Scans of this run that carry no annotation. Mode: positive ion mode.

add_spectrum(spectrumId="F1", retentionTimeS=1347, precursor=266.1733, masses=[56.966,57.071,72.938,84.960,90.948,98.976,100.991,102.970,116.964,116.986,119.002,128.986,131.002,145.017,146.996,148.990,149.012,161.048,165.007,173.012,174.991,175.064,175.977,177.007,183.018,191.023,193.002,209.033,239.044,266.172], heights=[0.18,0.05,0.06,0.39,0.08,0.11,0.52,0.04,0.07,0.05,0.13,0.17,0.05,0.05,0.50,0.04,0.07,0.10,1.00,0.05,0.11,0.04,0.08,0.04,0.32,0.15,0.09,0.04,0.04,0.08])

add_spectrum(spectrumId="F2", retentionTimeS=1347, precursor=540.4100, masses=[227.200,228.204,253.141,254.144,309.203,310.207,461.288], heights=[1.00,0.17,0.79,0.13,0.79,0.17,0.08])

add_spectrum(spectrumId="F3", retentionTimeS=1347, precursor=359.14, masses=[132.102,133.086,135.003,179.107,185.013,195.084,203.023,213.043,221.033,227.058,231.054,245.069,246.073,249.065,253.141,263.079,275.153,285.174,286.133,289.168,293.178,295.194,299.189,300.147,303.184,311.190,313.204,314.207,317.201,331.216,339.219,340.356,341.237,343.174,357.261], heights=[0.07,0.07,0.13,0.07,0.11,0.15,0.32,0.06,0.12,0.09,0.24,0.65,0.08,0.07,0.09,0.35,0.07,0.25,0.08,0.07,0.06,0.09,0.17,0.10,0.20,0.12,0.50,0.12,0.18,0.29,0.06,0.04,0.15,0.09,1.00])

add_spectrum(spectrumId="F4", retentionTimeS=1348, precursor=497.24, masses=[227.201,228.204,269.033,309.204,427.058,497.234], heights=[1.00,0.17,0.04,0.09,0.04,0.52])

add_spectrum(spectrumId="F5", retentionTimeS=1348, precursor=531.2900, masses=[172.095,177.113,203.023,213.043,214.949,225.110,226.180,231.054,242.285,243.288,244.264,245.076,249.065,253.141,275.126,309.204,310.208,313.205,329.173,341.237,343.179,346.998,349.015,365.009,387.151,401.168,405.163,413.268,419.175,420.965,439.162,453.207,459.175,513.205,529.255,529.347], heights=[0.05,0.06,0.10,0.05,0.05,0.05,0.08,0.28,0.06,0.05,0.20,0.09,0.08,0.13,0.12,1.00,0.19,0.08,0.15,0.05,0.05,0.07,0.06,0.06,0.08,0.04,0.06,0.04,0.05,0.06,0.08,0.09,0.05,0.06,0.05,0.22])

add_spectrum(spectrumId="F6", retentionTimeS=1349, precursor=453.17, masses=[133.086,166.086,199.170,203.023,213.043,225.008,225.044,227.201,228.204,231.054,243.054,245.071,249.065,251.023,252.026,253.141,269.034,270.037,274.977,292.988,295.012,309.204,310.208,313.205,315.148,323.046,343.181,346.997,365.007,365.146,383.016,393.300,427.059,435.333,445.071,451.254], heights=[0.10,0.21,0.17,0.09,0.06,0.07,0.26,0.44,0.07,0.49,0.07,0.12,0.20,0.76,0.10,0.14,1.00,0.14,0.07,0.16,0.06,0.61,0.07,0.09,0.07,0.09,0.07,0.38,0.39,0.07,0.09,0.06,0.38,0.15,0.06,0.19])

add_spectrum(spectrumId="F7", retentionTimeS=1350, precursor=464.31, masses=[129.053,133.086,135.003,157.084,167.056,225.043,227.201,231.054,249.065,249.993,252.149,281.169,300.148,309.204,310.188,313.202,329.172,339.213,359.029,360.029,361.027,362.028,376.289,385.294,386.297,389.251,394.300,435.280,446.349,447.295,448.365,462.294,464.304], heights=[0.04,0.04,0.05,0.11,0.08,0.04,0.16,0.15,0.05,0.05,0.06,0.10,0.05,0.13,0.07,0.06,0.06,0.04,0.44,0.21,0.17,0.05,0.65,0.21,0.05,0.07,1.00,0.05,0.08,0.05,0.06,0.09,0.45])

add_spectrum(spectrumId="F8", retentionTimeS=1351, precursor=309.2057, masses=[57.071,71.086,100.991,128.986,146.996,149.023,150.027,165.007,177.055,191.023,309.203], heights=[0.05,0.07,0.07,0.04,0.09,1.00,0.12,0.10,0.06,0.11,0.20])

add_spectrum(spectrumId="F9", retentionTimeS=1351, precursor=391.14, masses=[149.023,150.027,157.086,167.034,203.022,213.043,223.063,225.043,231.054,232.057,235.047,245.069,249.027,249.064,250.068,251.023,269.033,285.009,286.010,287.008,299.189,317.198,329.172,330.176,356.071,357.068,371.174,389.250], heights=[0.87,0.07,0.05,0.07,0.08,0.14,0.04,0.10,1.00,0.11,0.04,0.04,0.05,0.50,0.05,0.14,0.17,0.06,0.11,0.08,0.05,0.04,0.19,0.05,0.09,0.09,0.05,0.12])

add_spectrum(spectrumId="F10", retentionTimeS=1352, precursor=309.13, masses=[146.996,149.023,150.027,165.007,173.012,177.055,191.023,197.078,209.034,237.028,309.131], heights=[0.05,1.00,0.11,0.06,0.06,0.16,0.16,0.07,0.06,0.08,0.28])

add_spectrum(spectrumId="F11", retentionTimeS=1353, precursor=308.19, masses=[149.023,150.027,165.007,177.055,191.022,197.078,209.033,237.027], heights=[1.00,0.11,0.04,0.17,0.12,0.07,0.04,0.04])

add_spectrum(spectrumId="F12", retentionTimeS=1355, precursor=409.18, masses=[121.029,139.050,149.023,199.170,203.022,219.175,225.043,231.054,233.011,236.878,245.070,249.026,249.064,250.178,251.023,252.026,253.141,254.888,263.081,269.033,270.037,292.986,299.189,309.131,309.204,313.205,317.082,319.194,320.196,321.210,329.174,337.205,339.221,365.006,407.228,409.183], heights=[0.03,0.04,0.08,0.06,0.04,0.03,0.08,0.06,0.03,0.03,0.07,0.05,0.03,0.05,0.36,0.04,0.03,0.03,0.02,0.40,0.05,0.04,0.03,0.04,0.08,0.05,0.03,0.13,0.03,0.53,0.02,0.03,0.42,0.02,0.04,1.00])

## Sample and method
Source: Theonella swinhoei
MS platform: Q Exactive
Preparation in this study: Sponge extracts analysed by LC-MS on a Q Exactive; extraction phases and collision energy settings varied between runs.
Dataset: Theonella swinhoei (white chemotype)
Repository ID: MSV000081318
